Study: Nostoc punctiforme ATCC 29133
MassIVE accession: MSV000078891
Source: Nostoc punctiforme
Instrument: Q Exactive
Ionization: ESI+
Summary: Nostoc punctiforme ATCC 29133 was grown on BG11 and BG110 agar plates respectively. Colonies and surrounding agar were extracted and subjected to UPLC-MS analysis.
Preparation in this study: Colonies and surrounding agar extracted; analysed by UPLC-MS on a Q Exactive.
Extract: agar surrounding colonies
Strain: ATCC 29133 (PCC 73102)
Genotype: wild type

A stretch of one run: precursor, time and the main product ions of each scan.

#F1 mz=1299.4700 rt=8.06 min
strong (>30%): 159.0647 127.0386
medium (5-30%): 145.0480 141.0542 113.0595 111.0439 99.0442 97.0284
weak (<5%): 173.0435

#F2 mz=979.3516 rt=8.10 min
strong (>30%): 159.0645 127.0387
medium (5-30%): 173.0442 141.0540 113.0597 111.0439 69.0342
weak (<5%): 97.0285

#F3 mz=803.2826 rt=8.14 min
strong (>30%): 159.0646 127.0387
medium (5-30%): 141.0541 113.0595 111.0438 69.0340

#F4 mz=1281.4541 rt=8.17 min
strong (>30%): 159.0645 127.0386 111.0441
medium (5-30%): 160.0671 145.0481 141.0541 113.0595 99.0440 97.0286 92.0397
weak (<5%): 163.0591

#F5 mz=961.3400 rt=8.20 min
strong (>30%): 159.0646 127.0387
medium (5-30%): 141.0542 113.0596 111.0440 97.0284 92.0389 69.0340
weak (<5%): 173.0442 99.0440 81.0338

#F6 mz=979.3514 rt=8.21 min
strong (>30%): 159.0645 127.0386
medium (5-30%): 173.0442 141.0544 111.0438 97.0289 92.0396
weak (<5%): 160.0685 113.0600 85.0288 69.0342

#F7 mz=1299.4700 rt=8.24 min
strong (>30%): 159.0645 127.0386
medium (5-30%): 698.4611 639.6060 359.9057 218.9732 197.8297 162.1889 145.0488 141.0540 111.0438 97.0285
weak (<5%): 204.0869 160.1859

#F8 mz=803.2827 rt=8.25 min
strong (>30%): 159.0646 127.0387
medium (5-30%): 160.0678 141.0545 111.0439 99.0439
weak (<5%): 113.0596 97.0286 85.0289

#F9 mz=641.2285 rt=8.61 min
strong (>30%): 159.0647 141.0542 127.0387 86.0967 72.0813 70.0657
medium (5-30%): 345.1394 226.1178 173.0437 133.0603 129.1019 115.0866 113.0595 111.0440 109.0284 102.0552 99.0441 97.0284 81.0336 74.0604 69.0341
weak (<5%): 197.1267 85.0285 84.0447

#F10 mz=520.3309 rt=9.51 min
strong (>30%): 133.0856 89.0600
medium (5-30%): 177.1116 134.0890 120.0806 87.0444 86.0967 72.0813 70.0657
weak (<5%): 221.1376 147.0759 131.0700

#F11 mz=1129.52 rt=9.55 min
strong (>30%): 429.2075 358.1706
medium (5-30%): 588.2174 587.2299 475.1308 474.1454 457.1191 456.1343 430.2046 398.1658 359.1732 327.1285 261.1182 212.1024 155.0805 86.0967
weak (<5%): 340.1603 147.0757 92.0469

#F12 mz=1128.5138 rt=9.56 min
strong (>30%): 429.2080 358.1707
medium (5-30%): 588.2184 587.2307 475.1309 474.1447 456.1327 398.1645 359.1728 327.1281 261.1184 212.1018 155.0811 86.0968
weak (<5%): 457.1203 147.0758

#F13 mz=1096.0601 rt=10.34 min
strong (>30%): 1094.5270 1085.4713 1076.4700 1073.4504 1065.4594 1064.9719 1052.4745 1050.4900 1034.4440 1017.4388 969.4008 914.3776 883.5261 882.5295 864.5179 783.4623 769.4415 751.4313 712.4208 670.3770 631.2191 599.3393 528.3015 358.1700
medium (5-30%): 1043.4663 998.4232 915.3594 694.4097

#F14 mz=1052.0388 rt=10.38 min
strong (>30%): 1045.4585 932.3841 914.3691 896.3663 883.5295 882.5281 864.5137 784.4675 783.4584 770.4481 769.4444 751.4263 712.4244 698.4059 694.4047 670.3757 631.2142 600.3448 599.3385 581.3281 528.3042 486.2595
medium (5-30%): 1019.4293 882.3640 765.4465 744.3000 680.3048 429.1608

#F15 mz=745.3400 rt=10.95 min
strong (>30%): 120.0807 86.0967 72.0812 70.0656
medium (5-30%): 702.3466 701.3452 133.0606 129.1021 115.0863 102.0549 84.0809 84.0446 74.0604

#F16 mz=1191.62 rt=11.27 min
strong (>30%): 392.1793 227.1009
medium (5-30%): 1170.5472 1160.5338 1149.5291 1134.6434 1124.5098 1113.4731 1112.4907 1111.4690 1082.4841 1074.9407 968.6783 835.4529 810.4217 802.3275 749.3176 722.3694 645.2928 491.2536 480.2514 393.1831 374.1700 277.1182 213.0859 201.1240 199.1075
weak (<5%): 296.2280

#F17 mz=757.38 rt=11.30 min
strong (>30%): 757.3779 120.0806 86.0966 72.0812 70.0656
medium (5-30%): 74.0603
weak (<5%): 133.0603 115.0863 102.0549 84.0809

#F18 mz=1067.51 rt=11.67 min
strong (>30%): 1067.5001
medium (5-30%): 1059.4678 1050.4575 1047.4467 1044.4742 1034.4539 1024.4933 1010.4580 1002.4196 966.9741 966.4664 965.9673 960.9206 957.4342 954.4236 934.4036 925.3876 918.3988 917.4293 908.4036 869.8631 868.8483 731.3108 609.2631 243.1327 238.9836 201.1235 199.1077

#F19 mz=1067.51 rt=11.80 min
strong (>30%): 1067.5056
medium (5-30%): 1050.4591 1046.4310 1045.4569 1044.9803 1024.4879 991.8953 988.4271 984.9174 974.3477 959.3765 946.7004 878.3954 468.1987 364.7515 256.7612 166.0870

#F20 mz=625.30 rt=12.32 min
strong (>30%): 625.3021
medium (5-30%): 120.0808
weak (<5%): 623.2625 580.2483 562.7752 528.7007 511.8106 509.2088 396.8449 299.2578 269.1341 127.9656 120.0881 116.1221 107.9666

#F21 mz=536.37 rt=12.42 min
strong (>30%): 299.0601 184.0726 120.0805 107.9667 104.1069 86.0966
medium (5-30%): 518.3536 465.9346 421.8391 415.0319 404.9638 404.8500 382.8657 367.8847 321.0995 302.9279 301.0575 300.0604 284.9189 269.1340 167.0546 166.0847 72.0812 70.0655
weak (<5%): 266.0226 223.2157 174.2009 172.0867

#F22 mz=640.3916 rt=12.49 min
strong (>30%): 398.2631 267.1691
medium (5-30%): 485.2945 399.2665 381.2549 380.2527 354.2004 336.1904 313.2724 287.1950 268.1721 199.1070 171.1121 156.1014 84.0810
weak (<5%): 486.2978

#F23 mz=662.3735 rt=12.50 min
strong (>30%): 662.3705 532.2798 531.2767
medium (5-30%): 505.2972

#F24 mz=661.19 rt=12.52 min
strong (>30%): 531.2767
medium (5-30%): 505.2975

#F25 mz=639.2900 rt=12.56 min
strong (>30%): 398.2630 267.1690
medium (5-30%): 485.2950 380.2526 354.2005 336.1902 313.2722 199.1069 171.1121 156.1013 84.0810
weak (<5%): 287.1949

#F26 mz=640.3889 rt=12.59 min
strong (>30%): 398.2631 267.1692
medium (5-30%): 485.2950 399.2661 381.2565 380.2524 354.2007 336.1904 313.2726 268.1725 199.1070 171.1121 156.1013 84.0810

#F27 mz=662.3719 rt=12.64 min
strong (>30%): 662.3706 532.2794 531.2770
medium (5-30%): 505.2980 86.0967
weak (<5%): 120.0806

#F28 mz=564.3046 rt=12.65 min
strong (>30%): 437.6929 437.1916 426.1979 425.6932 425.1911 311.2568
medium (5-30%): 489.8277 471.8158 438.6989 438.1978 426.7000 350.8918 344.1666 313.2723 312.2598 307.0854 270.0663 133.0856 120.0802 86.0968

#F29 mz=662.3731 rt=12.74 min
strong (>30%): 662.3718 531.2767
medium (5-30%): 532.2792 505.2994 86.0967
weak (<5%): 506.2993 120.0806 107.9669

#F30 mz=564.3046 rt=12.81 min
strong (>30%): 437.6931 437.1916 426.1970 425.6933 425.1911
medium (5-30%): 489.8277 471.8198 438.7002 438.1967 426.7005 424.1833 404.8506 365.1709 313.2717 312.2590 311.2564 307.0851 270.0663 133.0854 107.9668 86.0966
weak (<5%): 213.0719 120.0805
